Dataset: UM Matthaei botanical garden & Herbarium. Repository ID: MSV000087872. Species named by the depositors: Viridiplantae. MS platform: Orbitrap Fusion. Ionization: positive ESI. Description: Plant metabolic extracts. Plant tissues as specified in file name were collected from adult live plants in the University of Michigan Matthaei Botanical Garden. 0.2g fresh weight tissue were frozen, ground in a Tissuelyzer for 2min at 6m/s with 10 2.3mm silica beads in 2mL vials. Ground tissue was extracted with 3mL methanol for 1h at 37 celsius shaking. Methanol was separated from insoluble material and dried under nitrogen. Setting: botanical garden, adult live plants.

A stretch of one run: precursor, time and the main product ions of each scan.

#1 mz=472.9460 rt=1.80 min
ProductMz, rel. int. [%]
253.0100, 100
237.0361, 72
122.9248, 15
320.9983, 4
434.9156, 2

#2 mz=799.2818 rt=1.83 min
ProductMz, rel. int. [%]
133.0609, 100
163.0602, 14
87.0559, 14
145.0497, 8
325.1130, 4
127.0392, 4
85.0290, 4
74.0243, 3
116.0345, 3

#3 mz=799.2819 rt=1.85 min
ProductMz, rel. int. [%]
133.0609, 100
163.0601, 15
87.0558, 12
145.0496, 7
325.1129, 5
127.0392, 4
85.0289, 3
74.0242, 2
116.0346, 2

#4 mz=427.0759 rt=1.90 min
ProductMz, rel. int. [%]
261.0283, 100
279.0395, 39
321.0496, 35
291.0387, 21
427.0760, 19
243.0178, 15
201.0071, 14
170.9964, 11
265.0226, 10
219.0177, 10
189.0072, 8
273.0285, 8
302.0551, 6
381.0721, 6
182.9973, 5
158.9969, 5
237.0294, 5
351.0614, 4
247.0117, 4
231.0200, 3
177.0063, 3
333.0504, 3
98.9763, 3
188.2167, 2
144.9811, 2
360.6815, 2
97.9992, 2

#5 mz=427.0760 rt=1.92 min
ProductMz, rel. int. [%]
261.0283, 100
279.0387, 47
321.0495, 37
291.0392, 17
265.0229, 15
427.0749, 14
243.0171, 14
189.0074, 11
201.0070, 9
170.9968, 9
273.0282, 8
219.0181, 8
302.0540, 6
177.0067, 5
158.9967, 4
182.9968, 4
333.0500, 4
247.0123, 4
351.0598, 3
205.0031, 3
174.9919, 3
237.0288, 3
258.0490, 3
80.9142, 2
179.1629, 2
151.0737, 2

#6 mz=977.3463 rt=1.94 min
ProductMz, rel. int. [%]
311.1239, 100
182.0813, 71
165.0548, 23
136.0758, 16
294.0974, 7
248.0918, 3
130.0502, 3
202.0858, 2
293.1151, 2

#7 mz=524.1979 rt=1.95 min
ProductMz, rel. int. [%]
182.0813, 100
165.0544, 37
136.0757, 24
272.0650, 20
353.0912, 7
124.1178, 3

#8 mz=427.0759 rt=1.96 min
ProductMz, rel. int. [%]
261.0284, 100
279.0384, 44
321.0495, 33
265.0234, 19
427.0757, 19
291.0394, 17
243.0171, 16
201.0069, 12
219.0180, 10
170.9969, 9
273.0279, 8
189.0070, 8
237.0290, 7
158.9967, 6
302.0551, 5
98.9761, 4
182.9962, 4
333.0525, 3
351.0606, 3
177.0072, 3
382.8443, 3
399.0800, 3
231.0161, 3
258.9405, 3
71.0610, 3
201.9398, 3
63.9732, 2

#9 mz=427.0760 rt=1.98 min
ProductMz, rel. int. [%]
261.0282, 100
279.0389, 46
321.0493, 30
427.0749, 21
291.0384, 19
265.0225, 17
243.0173, 16
273.0277, 12
201.0077, 12
170.9966, 10
189.0078, 9
219.0181, 9
302.0556, 6
351.0589, 5
158.9973, 5
237.0287, 4
333.0482, 4
287.0561, 4
247.1339, 4
231.0188, 3
174.9915, 3
381.0699, 3
247.0111, 3
182.9966, 3
98.9765, 3
177.0070, 3
247.0595, 2
221.2699, 2
105.0644, 2

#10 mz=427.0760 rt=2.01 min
ProductMz, rel. int. [%]
261.0283, 100
321.0496, 43
279.0387, 42
243.0169, 21
427.0743, 21
291.0384, 18
265.0237, 16
273.0294, 15
201.0075, 12
219.0176, 11
170.9969, 11
189.0078, 10
158.9972, 9
237.0280, 7
381.0699, 7
265.1440, 6
261.0005, 6
351.0591, 5
247.1332, 5
284.7060, 5
302.0562, 4
333.0502, 4
177.0082, 3
255.0348, 3
203.1072, 3
51.0674, 3

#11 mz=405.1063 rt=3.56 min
ProductMz, rel. int. [%]
226.0266, 100
180.0211, 28
132.0843, 23
85.0290, 7
145.0496, 4
127.0391, 3

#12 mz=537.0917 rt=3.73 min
ProductMz, rel. int. [%]
371.0653, 100
353.0551, 57
491.0866, 47
219.0185, 31
237.0278, 30
309.0299, 23
201.0086, 10
394.0818, 10
217.0035, 9
533.7084, 7
82.8981, 6
141.0409, 6
337.9810, 6
113.9145, 5

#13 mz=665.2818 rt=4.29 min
ProductMz, rel. int. [%]
508.2079, 100
368.1364, 84
369.1445, 55
510.2266, 30
367.1296, 29
337.1192, 21
478.1964, 16
370.1540, 14
493.1858, 9
323.1400, 8
336.1118, 8
338.1279, 6
494.1902, 6
353.1129, 5
355.1291, 5
526.2221, 5
476.1843, 5
536.8795, 4
625.8925, 4
104.0617, 4
143.8793, 4
166.1886, 3
104.0068, 3
297.2223, 3
245.0979, 3
72.0937, 3
53.0396, 3

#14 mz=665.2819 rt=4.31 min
ProductMz, rel. int. [%]
508.2084, 100
368.1368, 73
369.1450, 50
510.2238, 32
367.1290, 29
337.1186, 20
370.1533, 19
478.1975, 17
336.1114, 9
493.1850, 8
476.1842, 6
323.1408, 6
489.1923, 5
526.2204, 4
494.1933, 4
338.1269, 4
597.2354, 3
355.1302, 3
309.1233, 3
338.1929, 2
587.9623, 2
304.9438, 2
160.0766, 2
68.0818, 2
125.9782, 2

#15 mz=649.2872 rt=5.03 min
ProductMz, rel. int. [%]
492.2129, 100
368.1366, 68
369.1450, 42
494.2301, 26
367.1290, 23
462.2025, 17
370.1529, 15
337.1187, 15
336.1111, 10
489.1888, 8
336.3081, 7
338.1255, 7
323.1381, 6
336.2719, 5
460.1899, 5
510.2238, 5
493.1845, 4
336.3550, 4
355.1282, 4
457.1649, 4
616.9930, 3
519.5236, 3
359.1018, 3
139.9213, 3
328.2512, 3
409.3721, 3
105.9398, 3
331.3143, 3
124.0983, 3
372.8611, 3
59.9780, 2
106.0955, 2

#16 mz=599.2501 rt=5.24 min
ProductMz, rel. int. [%]
337.1181, 100
338.1264, 23
478.1966, 16
459.1835, 5
293.1284, 4
319.1091, 2
336.4073, 2
458.1711, 2
118.0208, 2

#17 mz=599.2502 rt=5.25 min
ProductMz, rel. int. [%]
337.1180, 100
338.1239, 20
478.1954, 18
293.1277, 8
459.1794, 6
459.3458, 5
453.1837, 5
400.1881, 4
67.9560, 3

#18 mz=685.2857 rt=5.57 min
ProductMz, rel. int. [%]
530.1899, 100
562.2161, 40
486.1985, 19
391.1267, 17
502.1956, 12
653.2596, 10
423.1505, 10
389.1113, 9
685.2805, 9
390.1192, 8
472.1896, 4
512.1793, 4
375.0981, 3
457.4205, 3
544.1854, 3
218.9772, 3
540.6955, 3

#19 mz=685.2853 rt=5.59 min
ProductMz, rel. int. [%]
530.1904, 100
562.2165, 35
486.2006, 21
391.1265, 13
502.1949, 12
653.2542, 10
389.1127, 9
423.1516, 8
685.2796, 8
390.1190, 7
472.1836, 6
349.1170, 4
458.2057, 3
375.0962, 2
389.1571, 2
516.1795, 2
341.1495, 2

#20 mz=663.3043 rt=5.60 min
ProductMz, rel. int. [%]
508.2081, 100
367.1288, 61
540.2341, 34
399.1555, 10
599.2492, 7
385.1418, 6
353.1148, 5
368.1383, 5
458.1733, 5
459.1786, 4
339.1356, 3
476.1832, 3
337.1196, 2
480.2109, 2

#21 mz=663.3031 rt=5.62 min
ProductMz, rel. int. [%]
508.2083, 100
367.1295, 55
540.2344, 42
353.1128, 11
385.1420, 8
599.2463, 7
399.1514, 6
548.6331, 5
459.1800, 5
312.2499, 5
658.0466, 5
202.9998, 5
422.1296, 4
150.1340, 4
239.9458, 4
53.8944, 4

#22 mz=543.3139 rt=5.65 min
ProductMz, rel. int. [%]
543.3141, 100
329.1205, 12
299.1101, 11
271.1154, 8
295.1893, 2
287.1098, 1
203.0522, 1

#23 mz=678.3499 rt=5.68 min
ProductMz, rel. int. [%]
510.2242, 100
601.2653, 40
460.1866, 32
337.1181, 28
478.1988, 25
371.1607, 24
369.1449, 22
339.1338, 19
633.2946, 15
338.1244, 10
370.1539, 6
480.2151, 6
297.1241, 6
287.1400, 5
345.1458, 4
140.0707, 3
206.0819, 3
313.1175, 3
438.1996, 3
166.0869, 3
176.0716, 2
479.2092, 2
442.1801, 2

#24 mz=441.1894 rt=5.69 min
ProductMz, rel. int. [%]
142.9387, 100
441.1898, 41
321.2396, 21
343.1757, 14
361.1860, 14

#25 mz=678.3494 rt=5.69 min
ProductMz, rel. int. [%]
510.2240, 100
601.2662, 52
460.1870, 36
371.1606, 29
478.1979, 28
337.1181, 28
633.2917, 21
369.1449, 20
339.1345, 19
480.2144, 11
338.1262, 10
297.1234, 7
287.1392, 6
370.1534, 6
345.1446, 5
438.2022, 4
140.0708, 4
313.1179, 4
442.1766, 4
271.1446, 3
460.2505, 3
460.1250, 3
461.1979, 2
479.2023, 2

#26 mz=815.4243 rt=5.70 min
ProductMz, rel. int. [%]
339.2508, 100
321.2403, 34
419.1955, 19
134.9015, 3

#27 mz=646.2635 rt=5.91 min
ProductMz, rel. int. [%]
313.1181, 100
204.0656, 73
140.0705, 64
206.0811, 43
284.1168, 42
302.1264, 42
345.1448, 38
174.0549, 33
331.1268, 27
301.1184, 17
474.1696, 13
242.1056, 10
285.1227, 8
122.0603, 7
401.0627, 7
82.8967, 5

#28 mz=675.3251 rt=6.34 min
ProductMz, rel. int. [%]
267.1130, 100
454.2088, 20
409.1874, 12
239.1186, 10
426.2133, 6
338.1503, 5
214.1550, 4
256.1454, 3
561.1293, 2
516.2288, 2
159.8821, 2
371.9305, 2

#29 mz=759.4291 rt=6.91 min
ProductMz, rel. int. [%]
759.4289, 100
184.0733, 49
519.2900, 41
481.2064, 21
432.2787, 9
683.2971, 9
628.6074, 8
362.0500, 8
96.8560, 7
185.0766, 6
64.9514, 6

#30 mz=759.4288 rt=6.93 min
ProductMz, rel. int. [%]
759.4303, 100
184.0736, 34
519.2939, 26
481.2068, 24
746.0576, 8
670.8999, 7
82.8882, 7
185.0756, 7
132.0062, 6
325.6890, 6
488.8324, 6
225.7964, 5
290.3204, 5
256.2960, 5
62.0141, 5

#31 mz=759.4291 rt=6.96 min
ProductMz, rel. int. [%]
759.4294, 100
184.0735, 37
519.2942, 35
481.2022, 6
748.7607, 6
638.5477, 5
715.7042, 5
236.8628, 5

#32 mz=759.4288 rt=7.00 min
ProductMz, rel. int. [%]
759.4292, 100
519.2929, 31
184.0734, 24
481.2030, 9
746.0708, 7
670.9336, 6
525.8533, 4
140.8907, 4
84.8712, 4
87.0539, 4

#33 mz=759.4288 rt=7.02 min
ProductMz, rel. int. [%]
759.4296, 100
519.2941, 29
184.0730, 22
481.2036, 18
745.9807, 8
263.1270, 5
276.8446, 5
670.9159, 4
401.7808, 4
315.9810, 4
225.7851, 4
123.0727, 4
82.9332, 4

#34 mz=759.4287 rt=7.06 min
ProductMz, rel. int. [%]
759.4283, 100
519.2920, 29
184.0735, 15
481.2061, 11
745.9225, 3
427.4000, 3
542.2258, 3
82.8810, 3
81.0704, 3
199.7919, 3
85.9353, 2
65.0559, 2

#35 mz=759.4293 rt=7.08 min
ProductMz, rel. int. [%]
759.4292, 100
519.2935, 36
184.0735, 18
481.2057, 11
746.0164, 5
427.3982, 5
602.6581, 4
566.1373, 3
185.0778, 3
416.0367, 3
82.8919, 3
502.0492, 3
261.0149, 3
339.4015, 3
171.9330, 3
85.0289, 2

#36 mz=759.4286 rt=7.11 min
ProductMz, rel. int. [%]
759.4290, 100
519.2932, 34
184.0735, 13
481.2062, 9
263.1262, 2
311.0124, 2
335.2581, 2
233.0174, 2
82.8859, 2
185.0781, 2
140.9669, 2
136.0972, 1
87.0992, 1
57.9561, 1
80.0973, 1
67.0466, 1

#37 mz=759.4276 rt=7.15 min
ProductMz, rel. int. [%]
759.4288, 100
519.2924, 36
184.0737, 22
481.2055, 8
746.0200, 3
261.2197, 2
337.2511, 2
97.0287, 2
439.4203, 2
371.1045, 2
176.9835, 2
68.0444, 2
95.0860, 1

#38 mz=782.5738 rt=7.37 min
ProductMz, rel. int. [%]
184.0734, 100
782.5776, 32
750.5507, 26
474.3791, 18
236.1495, 5
512.3227, 5
86.0970, 4
456.3700, 4

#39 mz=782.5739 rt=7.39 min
ProductMz, rel. int. [%]
184.0735, 100
782.5772, 32
750.5514, 28
474.3796, 16
512.3221, 5
236.1495, 5
456.3687, 4
86.0971, 3
335.2589, 2

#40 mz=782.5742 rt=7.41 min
ProductMz, rel. int. [%]
184.0735, 100
782.5775, 33
750.5513, 29
474.3795, 19
236.1497, 5
512.3238, 5
456.3668, 4
86.0968, 3
